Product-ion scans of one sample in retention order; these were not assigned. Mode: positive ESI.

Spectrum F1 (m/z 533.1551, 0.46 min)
281.0726 (999) / 200.0450 (804) / 272.0660 (755) / 191.0399 (563) / 362.0958 (395) / 279.0392 (236) / 321.0501 (229) / 263.0587 (206) / 209.0517 (201) / 261.0280 (124) / 353.0899 (120) / 145.0529 (112) / 182.0341 (98) / 127.0390 (84)

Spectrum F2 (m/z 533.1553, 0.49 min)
281.0716 (999) / 191.0396 (637) / 200.0450 (628) / 272.0652 (525) / 362.0964 (411) / 321.0502 (321) / 279.0387 (218) / 263.0605 (200) / 182.0369 (153) / 209.0491 (134) / 261.0297 (119) / 441.0930 (80) / 353.0941 (64) / 273.0613 (63)

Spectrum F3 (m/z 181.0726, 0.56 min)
138.0677 (999) / 181.0732 (487) / 110.0710 (296) / 137.0843 (187) / 123.0441 (170) / 163.0618 (129) / 122.0590 (117) / 135.0668 (98) / 108.0576 (93) / 113.0357 (90) / 153.0469 (78) / 139.0709 (52) / 83.0633 (46) / 136.0372 (42)

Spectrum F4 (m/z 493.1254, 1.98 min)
317.0553 (999) / 299.0439 (332) / 261.0296 (320) / 149.0121 (314) / 131.0005 (285) / 195.0918 (161) / 318.0587 (123) / 167.0254 (117) / 243.0194 (113) / 300.0525 (74) / 279.0399 (54) / 196.0969 (54)

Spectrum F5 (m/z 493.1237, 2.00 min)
317.0559 (999) / 149.0122 (429) / 261.0296 (293) / 131.0025 (279) / 299.0446 (267) / 195.0892 (239) / 167.0229 (190) / 243.0220 (119) / 318.0563 (70) / 437.0947 (61) / 399.0697 (54)

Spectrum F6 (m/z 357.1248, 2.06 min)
195.0878 (999) / 149.0134 (183) / 131.0033 (174) / 167.0246 (120) / 138.0669 (116) / 163.0387 (61) / 196.0921 (49) / 343.0924 (46) / 98.9762 (42) / 105.0359 (32)

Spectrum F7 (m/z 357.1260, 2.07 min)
195.0883 (999) / 131.0023 (203) / 149.0121 (183) / 138.0669 (129) / 167.0255 (88) / 196.0902 (67) / 163.0419 (62) / 343.0935 (32) / 105.0308 (31)

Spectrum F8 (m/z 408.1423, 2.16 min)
241.0774 (999) / 217.0700 (923) / 232.0729 (871) / 320.1078 (355) / 195.0863 (285) / 235.0813 (275) / 204.0627 (229) / 287.0664 (175) / 195.0573 (115) / 166.0438 (109) / 144.0347 (99) / 175.0524 (83) / 223.0674 (79) / 269.0573 (76)

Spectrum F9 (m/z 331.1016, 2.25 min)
149.0600 (999) / 105.0348 (308) / 241.0781 (149) / 166.0447 (146) / 150.0645 (141) / 195.0908 (134) / 257.0641 (127) / 232.0728 (122) / 153.0425 (106) / 175.0490 (73) / 138.0701 (66) / 287.0703 (63) / 301.0991 (54) / 200.0426 (53)

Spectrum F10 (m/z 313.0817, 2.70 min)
149.0597 (999) / 105.0340 (297) / 149.0132 (149) / 167.0233 (83) / 102.0928 (76) / 131.0001 (72) / 150.0645 (52) / 239.0436 (34)

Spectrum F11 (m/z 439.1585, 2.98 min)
439.1571 (999) / 165.0918 (238) / 139.0410 (178) / 137.0601 (167) / 185.0360 (123) / 202.0460 (112) / 149.0115 (109)

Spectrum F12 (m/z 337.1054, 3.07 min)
147.0450 (999) / 119.0491 (169) / 337.1032 (141) / 148.0490 (69) / 180.1023 (56) / 149.0093 (35)

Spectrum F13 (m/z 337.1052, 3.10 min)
147.0445 (999) / 119.0487 (152) / 337.1049 (119) / 148.0485 (67)

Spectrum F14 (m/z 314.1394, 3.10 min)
149.0610 (999) / 105.0350 (468) / 282.0885 (191) / 265.0841 (160) / 297.1122 (151) / 150.0642 (135) / 222.0676 (112) / 237.0917 (111) / 266.0921 (86) / 149.0104 (77) / 191.0848 (74) / 219.0822 (64) / 209.0992 (50) / 207.0866 (49)

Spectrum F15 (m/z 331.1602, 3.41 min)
149.0602 (999) / 105.0349 (403) / 192.1037 (291) / 137.0602 (135) / 143.0500 (120) / 288.1354 (115) / 150.0624 (99) / 175.0744 (95) / 193.1054 (72) / 177.0778 (66) / 299.1315 (64) / 116.1101 (51) / 244.0845 (42) / 273.1109 (42)

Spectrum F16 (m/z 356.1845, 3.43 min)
184.0737 (999) / 147.0438 (242) / 104.1086 (172) / 124.9996 (165) / 173.1189 (165) / 185.0762 (56) / 86.0957 (53) / 356.1841 (49) / 119.0490 (42)

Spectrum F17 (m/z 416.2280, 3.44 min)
216.1236 (999) / 159.0670 (314) / 202.1088 (296) / 416.2306 (187) / 217.1261 (137) / 123.1176 (128) / 250.1092 (115) / 177.0573 (107) / 203.1067 (62) / 205.0519 (60) / 413.2125 (59) / 84.0848 (57) / 147.0420 (56) / 145.0497 (51)

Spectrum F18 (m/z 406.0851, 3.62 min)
303.0504 (999) / 395.0326 (228) / 219.0152 (182) / 304.0537 (173) / 237.0290 (171) / 377.0156 (134) / 177.0577 (95) / 396.0303 (81) / 287.0432 (65) / 183.0419 (64) / 359.0115 (52) / 170.9947 (50) / 261.0367 (50) / 203.0191 (47)

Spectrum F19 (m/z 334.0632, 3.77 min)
149.0602 (999) / 105.0350 (265) / 150.0636 (175) / 303.0472 (127) / 98.9763 (57) / 137.0616 (54)

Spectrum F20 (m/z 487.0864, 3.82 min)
487.0838 (999) / 395.0304 (589) / 325.0323 (459) / 303.0501 (458) / 377.0193 (435) / 324.0269 (340) / 185.0432 (220) / 233.1288 (205) / 281.1511 (163) / 261.1236 (147) / 378.1958 (142) / 304.0534 (132) / 378.0271 (116) / 326.0351 (97)

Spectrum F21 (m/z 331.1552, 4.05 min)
149.0609 (999) / 105.0346 (391) / 137.0591 (159) / 150.0634 (100) / 253.0928 (68) / 255.1035 (66) / 221.0968 (66) / 151.0797 (65) / 227.1064 (58) / 225.0932 (55) / 254.0898 (51) / 157.0665 (50) / 272.1062 (50) / 167.0765 (47)

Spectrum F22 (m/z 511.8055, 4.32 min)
185.1662 (999) / 233.1284 (788) / 405.7299 (552) / 136.0760 (471) / 406.2302 (372) / 235.1449 (350) / 261.1236 (324) / 86.0984 (293) / 239.1515 (214) / 234.1313 (171) / 263.1387 (167) / 434.2425 (158) / 360.1950 (153) / 402.2137 (151)

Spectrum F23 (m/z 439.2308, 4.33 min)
439.2319 (999) / 261.1839 (168) / 259.1700 (115) / 262.1870 (69) / 181.0510 (44) / 203.0546 (40) / 277.1761 (40) / 437.2169 (36)

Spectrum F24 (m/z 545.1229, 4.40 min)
147.0437 (999) / 183.1494 (243) / 211.1454 (218) / 342.1819 (217) / 365.0769 (213) / 337.1040 (199) / 104.0533 (196) / 491.1072 (191) / 119.0508 (170) / 188.0702 (157) / 229.1010 (156) / 201.1044 (147) / 347.0664 (140) / 237.0310 (129)

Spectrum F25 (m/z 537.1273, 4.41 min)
147.0445 (999) / 395.0306 (262) / 377.0192 (242) / 464.0948 (198) / 303.0488 (171) / 419.0293 (130) / 137.0606 (113) / 347.0663 (98) / 389.0679 (95) / 148.0476 (95) / 347.0448 (74) / 391.0741 (67) / 189.0905 (66) / 329.0549 (64)

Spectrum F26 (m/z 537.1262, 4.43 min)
147.0444 (999) / 395.0280 (217) / 377.0185 (183) / 303.0525 (137) / 419.0259 (122) / 464.0959 (104) / 148.0484 (102) / 137.0602 (94) / 365.0551 (92) / 407.0840 (88) / 398.0812 (81) / 389.0744 (81) / 396.0369 (74) / 347.0622 (63)

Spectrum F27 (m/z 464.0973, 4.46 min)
147.0441 (999) / 395.0311 (478) / 377.0195 (383) / 303.0495 (156) / 378.0234 (132) / 396.0309 (130) / 419.0296 (128) / 365.0522 (100) / 219.0196 (90) / 203.0234 (83) / 148.0493 (78) / 119.0493 (72) / 304.0543 (66) / 347.0658 (66)

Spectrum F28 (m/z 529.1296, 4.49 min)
147.0446 (999) / 361.0232 (215) / 379.0357 (157) / 287.0554 (155) / 403.0372 (96) / 148.0499 (96) / 343.0135 (87) / 347.0671 (81) / 261.0284 (65) / 309.0927 (57) / 365.0461 (57) / 139.0298 (54) / 383.0731 (51)

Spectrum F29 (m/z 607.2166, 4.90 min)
607.2159 (999) / 410.1333 (489) / 411.1385 (89) / 337.1045 (36) / 395.1066 (34) / 147.0398 (30)

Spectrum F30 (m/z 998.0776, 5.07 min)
998.0794 (999) / 405.2132 (762) / 534.2571 (694) / 258.1095 (477) / 441.3091 (439) / 249.1608 (317) / 843.4626 (281) / 231.1719 (239) / 882.4954 (215) / 535.2613 (214) / 136.0760 (206) / 421.1730 (206) / 506.2589 (181) / 211.1473 (178)

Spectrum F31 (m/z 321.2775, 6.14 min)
209.1513 (999) / 210.1553 (125) / 321.2759 (116) / 127.0740 (73)

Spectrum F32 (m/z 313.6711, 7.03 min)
149.0600 (999) / 105.0341 (357) / 184.0735 (179) / 131.0030 (145) / 112.9924 (111) / 149.0138 (102) / 104.1074 (76) / 228.9799 (71) / 167.0207 (70) / 216.9790 (62) / 150.0637 (61) / 180.9591 (57) / 139.0313 (41) / 163.0191 (39)

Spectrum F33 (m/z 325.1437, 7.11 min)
195.0812 (999) / 167.0853 (970) / 223.0748 (794) / 179.0866 (531) / 178.0779 (440) / 205.0667 (356) / 233.0612 (323) / 177.0728 (141) / 194.0699 (117) / 165.0717 (110) / 251.0723 (100) / 224.0792 (91) / 196.0845 (77) / 251.1095 (72)

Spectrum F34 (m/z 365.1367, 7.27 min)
365.1340 (999) / 203.0532 (151) / 185.0418 (94) / 347.0968 (53) / 105.0326 (53) / 156.0049 (51) / 243.0986 (42)

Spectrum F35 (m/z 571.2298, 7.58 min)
571.2305 (999) / 419.1756 (53) / 256.3005 (33) / 420.1871 (33) / 133.0941 (30)

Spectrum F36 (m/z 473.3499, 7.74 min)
473.3455 (999) / 322.2281 (716) / 303.1859 (683) / 217.1277 (537) / 359.2104 (428) / 322.7291 (325) / 223.0480 (315) / 377.2208 (246) / 285.1717 (237) / 131.0028 (220) / 112.0292 (218) / 149.0126 (166) / 304.1895 (159) / 226.1348 (132)

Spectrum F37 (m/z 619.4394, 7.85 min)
619.4406 (999) / 540.0065 (272) / 558.0171 (121) / 477.9905 (119) / 475.9930 (65) / 455.9876 (50) / 415.9728 (49) / 413.9781 (49) / 393.9695 (42) / 541.0054 (29) / 331.9554 (25) / 351.9606 (22) / 353.9553 (20) / 457.9827 (19)

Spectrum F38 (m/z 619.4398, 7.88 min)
619.4398 (999) / 540.0067 (239) / 558.0188 (90) / 477.9904 (84) / 393.9718 (53) / 475.9950 (52) / 455.9855 (45) / 415.9718 (35) / 413.9732 (26) / 331.9547 (18) / 457.9859 (15) / 541.0106 (15) / 289.9467 (12) / 351.9595 (12)

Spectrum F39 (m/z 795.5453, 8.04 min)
795.5440 (999) / 337.2064 (18) / 133.0870 (13) / 89.0606 (8) / 393.2334 (8) / 365.1041 (7)

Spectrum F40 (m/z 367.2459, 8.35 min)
365.1070 (999) / 203.0538 (374) / 185.0428 (120) / 367.2450 (120) / 243.1067 (62) / 204.0513 (40)

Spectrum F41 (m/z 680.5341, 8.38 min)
353.2664 (999) / 350.2580 (251) / 354.2702 (142) / 231.1439 (135) / 350.7596 (115) / 112.0285 (42)

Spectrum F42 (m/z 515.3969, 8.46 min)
350.2583 (999) / 350.7599 (461) / 231.1435 (456) / 331.2157 (334) / 387.2423 (266) / 223.0501 (219) / 112.0281 (147) / 313.2058 (144) / 351.2609 (111) / 149.0122 (110) / 405.2532 (105) / 240.1487 (102) / 131.0013 (72) / 332.2177 (66)

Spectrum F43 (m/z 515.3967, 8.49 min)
350.2579 (999) / 231.1431 (490) / 331.2154 (411) / 350.7595 (366) / 387.2442 (312) / 313.2071 (230) / 112.0289 (220) / 223.0485 (203) / 240.1483 (112) / 405.2530 (105) / 351.2597 (97) / 149.0130 (90) / 295.1946 (77) / 332.2209 (74)

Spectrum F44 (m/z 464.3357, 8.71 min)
464.3347 (999) / 353.2666 (926) / 354.2716 (211) / 134.0589 (164) / 368.3563 (124) / 311.2761 (99)

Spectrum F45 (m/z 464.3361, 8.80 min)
464.3325 (999) / 353.2668 (895) / 354.2712 (199) / 134.0582 (171) / 355.2739 (55) / 279.0029 (44)

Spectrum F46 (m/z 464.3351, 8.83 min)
353.2661 (999) / 464.3351 (967) / 354.2711 (320) / 134.0586 (201)

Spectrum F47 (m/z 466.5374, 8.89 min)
466.5347 (999) / 112.0752 (105)

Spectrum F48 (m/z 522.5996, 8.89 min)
522.5988 (999) / 381.3276 (25) / 270.3137 (19)

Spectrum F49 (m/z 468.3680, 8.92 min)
466.5356 (999) / 112.0763 (911) / 113.0791 (61) / 84.0467 (53)

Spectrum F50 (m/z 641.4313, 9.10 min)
641.4323 (999)

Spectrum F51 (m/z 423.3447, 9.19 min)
423.3459 (999) / 365.1064 (288) / 366.1129 (102) / 203.0498 (90) / 421.2808 (56) / 242.2833 (53)

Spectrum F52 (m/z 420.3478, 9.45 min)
420.3480 (999) / 168.0659 (518) / 151.0616 (168) / 150.0555 (104) / 169.0689 (47) / 136.0382 (28) / 153.0432 (26) / 137.0601 (25) / 135.0316 (19) / 152.0656 (18)

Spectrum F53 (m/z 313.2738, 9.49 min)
149.0598 (999) / 270.2779 (406) / 105.0330 (305) / 313.2761 (250) / 260.0582 (199) / 116.1081 (169) / 271.2804 (142) / 284.2962 (138) / 150.0631 (109) / 107.0481 (92)

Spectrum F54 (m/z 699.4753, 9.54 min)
699.4781 (999) / 184.0757 (92) / 117.0903 (45) / 505.3392 (40)

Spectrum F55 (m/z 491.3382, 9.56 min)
339.2904 (999) / 340.2944 (265) / 135.1164 (59) / 341.2966 (45) / 149.1318 (39) / 121.1024 (39) / 265.2547 (31)

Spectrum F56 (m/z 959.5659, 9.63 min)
959.5704 (999) / 365.1052 (307) / 681.3470 (103) / 366.1025 (53)

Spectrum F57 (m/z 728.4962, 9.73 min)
728.4968 (999) / 337.1041 (184) / 365.1068 (146) / 184.0696 (71) / 338.1126 (52) / 389.2542 (51) / 186.1211 (38) / 447.2899 (37)

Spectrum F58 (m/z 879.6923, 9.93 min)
451.3400 (999) / 452.3436 (300) / 365.1042 (100) / 453.3413 (40)

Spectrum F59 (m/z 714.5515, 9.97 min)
262.2529 (999) / 516.4794 (281) / 263.2560 (260) / 534.4886 (207) / 571.4671 (189) / 250.2531 (142) / 517.4788 (138) / 280.2667 (118) / 535.4872 (117) / 518.4910 (107) / 272.2578 (101) / 504.4769 (92) / 696.5415 (92) / 184.0756 (81)

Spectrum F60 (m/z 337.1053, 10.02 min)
337.1043 (999) / 184.0755 (611) / 88.0765 (581) / 236.2376 (450) / 125.0006 (273) / 185.0764 (108) / 237.2408 (97) / 86.0957 (90) / 264.2707 (75)

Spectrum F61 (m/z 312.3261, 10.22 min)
312.3272 (999) / 149.0596 (171) / 105.0326 (37)

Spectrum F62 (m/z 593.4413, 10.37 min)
593.4403 (999) / 591.4238 (801) / 321.2445 (132) / 365.1027 (100) / 503.3760 (92) / 427.3440 (91) / 293.2089 (82) / 405.2973 (80) / 449.3193 (63) / 383.3093 (58) / 211.1301 (57) / 479.3661 (55) / 419.2801 (49) / 310.3005 (47)

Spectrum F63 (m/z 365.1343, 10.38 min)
203.0517 (999) / 185.0424 (274) / 204.0562 (96)

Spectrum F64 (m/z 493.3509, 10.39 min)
493.3500 (999) / 383.3148 (407) / 271.1907 (285) / 299.2249 (227) / 327.2498 (199) / 384.3151 (140) / 293.1761 (116) / 155.1416 (91) / 127.1103 (85) / 183.1746 (84) / 405.3009 (81) / 328.2555 (56) / 272.1919 (55) / 336.8096 (53)

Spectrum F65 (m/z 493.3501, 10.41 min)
493.3534 (999) / 383.3146 (353) / 336.8039 (189) / 243.1615 (184) / 355.2830 (140) / 405.2910 (129) / 270.3108 (107) / 426.8007 (103) / 271.1908 (94) / 381.8057 (87) / 265.1409 (84) / 384.3183 (79) / 411.3457 (69) / 318.7880 (68)

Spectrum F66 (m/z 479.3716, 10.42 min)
479.3732 (999) / 365.1084 (490)

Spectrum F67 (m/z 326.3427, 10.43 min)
326.3435 (999) / 233.9004 (159) / 308.3294 (92) / 215.8863 (86) / 261.8967 (83) / 243.8835 (81) / 116.9713 (71) / 228.8957 (71) / 256.8889 (70) / 256.2638 (61) / 220.8671 (61) / 127.0415 (57) / 235.8994 (56) / 238.8840 (53)

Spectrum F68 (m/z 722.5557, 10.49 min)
722.5540 (999) / 184.0759 (112) / 539.5245 (77) / 557.5369 (72) / 493.3516 (66) / 365.1024 (48) / 262.2514 (39) / 719.4786 (35) / 282.2824 (35)

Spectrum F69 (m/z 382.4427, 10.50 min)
382.4423 (999) / 130.1613 (43)

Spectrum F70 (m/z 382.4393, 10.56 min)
382.4412 (999) / 328.3224 (137) / 310.3095 (107) / 186.1831 (44)

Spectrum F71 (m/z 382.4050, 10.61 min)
382.4097 (999) / 158.1576 (100) / 158.1908 (53)

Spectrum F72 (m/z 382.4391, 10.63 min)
382.4413 (999) / 144.1389 (77)

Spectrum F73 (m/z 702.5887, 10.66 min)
522.5248 (999) / 365.1068 (783) / 184.0729 (376) / 523.5255 (371) / 284.2957 (318) / 540.5346 (294) / 256.2642 (186) / 266.2861 (154) / 302.3071 (142) / 541.5361 (134) / 203.0544 (90) / 366.1109 (81) / 504.5150 (74) / 285.2955 (57)

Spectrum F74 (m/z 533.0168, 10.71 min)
365.1059 (999) / 366.1088 (173) / 203.0530 (148) / 381.8015 (69) / 531.3878 (54) / 185.0417 (50) / 282.2779 (48) / 426.7996 (38) / 336.8055 (33) / 363.7867 (33) / 318.7920 (32)

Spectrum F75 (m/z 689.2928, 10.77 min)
521.3813 (999) / 522.3843 (321) / 195.0883 (155) / 355.2856 (98) / 377.2672 (85) / 299.2246 (70) / 383.3194 (60) / 547.4731 (53) / 405.2929 (52) / 523.3846 (45) / 321.2025 (35) / 327.2502 (33)

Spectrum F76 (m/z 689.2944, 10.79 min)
521.3814 (999) / 522.3863 (353) / 195.0886 (148) / 383.3163 (83) / 355.2864 (77) / 299.2244 (69) / 523.3917 (68) / 405.3008 (51) / 377.2705 (44) / 547.4728 (43) / 321.2010 (35)

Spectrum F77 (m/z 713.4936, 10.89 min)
547.3958 (999) / 713.4974 (695) / 548.4022 (420) / 573.4906 (264) / 711.4333 (183) / 331.1858 (115) / 574.4962 (107) / 365.1035 (99) / 243.1597 (94) / 437.3687 (89) / 521.3746 (81) / 459.3427 (61) / 457.2492 (57) / 409.3352 (55)

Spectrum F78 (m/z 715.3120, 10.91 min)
547.3978 (999) / 548.4013 (348) / 195.0884 (221) / 549.4040 (70) / 573.4868 (70) / 713.4974 (70) / 243.1609 (63) / 409.3314 (58) / 437.3618 (45) / 497.2816 (33) / 574.4896 (33) / 431.3143 (32) / 712.4324 (31) / 459.3444 (30)

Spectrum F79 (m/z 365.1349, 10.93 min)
203.0537 (999) / 185.0441 (200) / 204.0560 (134)

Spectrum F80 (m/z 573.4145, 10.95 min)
573.4129 (999) / 463.3793 (138) / 271.1911 (125) / 293.1695 (94) / 407.3151 (86) / 485.3585 (79) / 127.1146 (77) / 464.3837 (51) / 430.3000 (47) / 486.3733 (42) / 272.1937 (37) / 429.3020 (31) / 408.3140 (30) / 263.2401 (21)

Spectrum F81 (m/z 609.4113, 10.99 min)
609.4102 (999) / 365.1039 (126) / 284.2934 (100) / 607.4979 (76) / 313.2776 (61)

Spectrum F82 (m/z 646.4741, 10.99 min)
337.1039 (999) / 646.4734 (478) / 365.1064 (286) / 557.4200 (195) / 291.1949 (176) / 417.2574 (169) / 355.2852 (127) / 643.4547 (74) / 203.0554 (65)

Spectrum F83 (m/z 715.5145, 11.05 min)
715.5115 (999) / 333.2046 (162) / 713.4916 (93) / 627.4630 (91) / 573.4879 (67) / 712.4872 (66) / 459.2696 (63) / 383.3171 (50) / 335.2133 (34) / 293.2124 (32) / 334.2039 (31) / 337.2325 (30) / 365.1150 (29) / 628.4562 (27)

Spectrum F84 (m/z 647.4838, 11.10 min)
647.4855 (999) / 337.1057 (587) / 645.4684 (443) / 365.1087 (116) / 263.1649 (77) / 321.2405 (73) / 383.3183 (69) / 293.2067 (61) / 355.2839 (54) / 291.1958 (53) / 338.1061 (52) / 557.4136 (44) / 645.3862 (43) / 531.3996 (39)

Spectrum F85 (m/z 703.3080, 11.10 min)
365.1064 (999) / 535.3975 (498) / 536.3994 (157) / 366.1087 (115) / 203.0546 (98) / 185.0400 (62) / 700.5220 (36) / 184.0726 (35) / 537.4011 (34) / 699.5140 (31)

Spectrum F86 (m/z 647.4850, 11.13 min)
647.4860 (999) / 337.1051 (271) / 321.2390 (136) / 645.4738 (90) / 327.2534 (73) / 447.3105 (67) / 365.1031 (65) / 559.4384 (61) / 293.2103 (44) / 263.1595 (34) / 322.2439 (29) / 560.4397 (27) / 355.2788 (25) / 531.3936 (23)

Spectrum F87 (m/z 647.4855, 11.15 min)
647.4859 (999) / 337.1049 (229) / 321.2409 (80) / 365.1050 (79) / 559.4315 (78) / 293.2099 (78) / 327.2527 (45) / 419.2791 (42) / 355.2851 (41) / 645.4700 (40) / 560.4390 (36) / 447.3070 (29) / 338.1081 (25) / 421.2976 (17)

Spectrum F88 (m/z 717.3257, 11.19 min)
549.4135 (999) / 550.4186 (394) / 383.3172 (120) / 405.2970 (79) / 195.0877 (64) / 551.4194 (60) / 327.2543 (49) / 349.2353 (34) / 355.2854 (33) / 715.5139 (32) / 406.3011 (31) / 377.2654 (31)

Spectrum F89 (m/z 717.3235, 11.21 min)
549.4125 (999) / 550.4137 (347) / 195.0886 (245) / 383.3173 (134) / 405.2957 (80) / 327.2549 (65) / 551.4167 (57) / 355.2851 (39) / 384.3242 (35) / 349.2354 (31)

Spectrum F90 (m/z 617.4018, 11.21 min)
549.4128 (999) / 540.0057 (584) / 550.4148 (386) / 477.9882 (290) / 558.0158 (124) / 455.9842 (114) / 393.9687 (104) / 383.3157 (103) / 551.4203 (97) / 415.9735 (94) / 327.2535 (87) / 405.3043 (75) / 475.9931 (74) / 355.2849 (62)

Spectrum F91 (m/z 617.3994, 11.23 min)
549.4124 (999) / 550.4155 (401) / 540.0064 (292) / 477.9933 (142) / 558.0154 (134) / 521.2248 (130) / 333.0662 (112) / 393.9684 (96) / 411.3492 (73) / 327.2502 (70) / 475.9920 (67) / 551.4203 (66) / 522.2265 (57) / 383.3145 (57)

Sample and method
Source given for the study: food metagenome
Acquired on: maXis
Preparation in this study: Standard global foodomics ethanol extraction; C18 reversed-phase UHPLC; Bruker maXis Impact QTOF, positive polarity LC-MS/MS.
Method: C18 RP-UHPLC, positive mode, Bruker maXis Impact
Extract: ethanol extraction
Title: GFOP beverage
Repository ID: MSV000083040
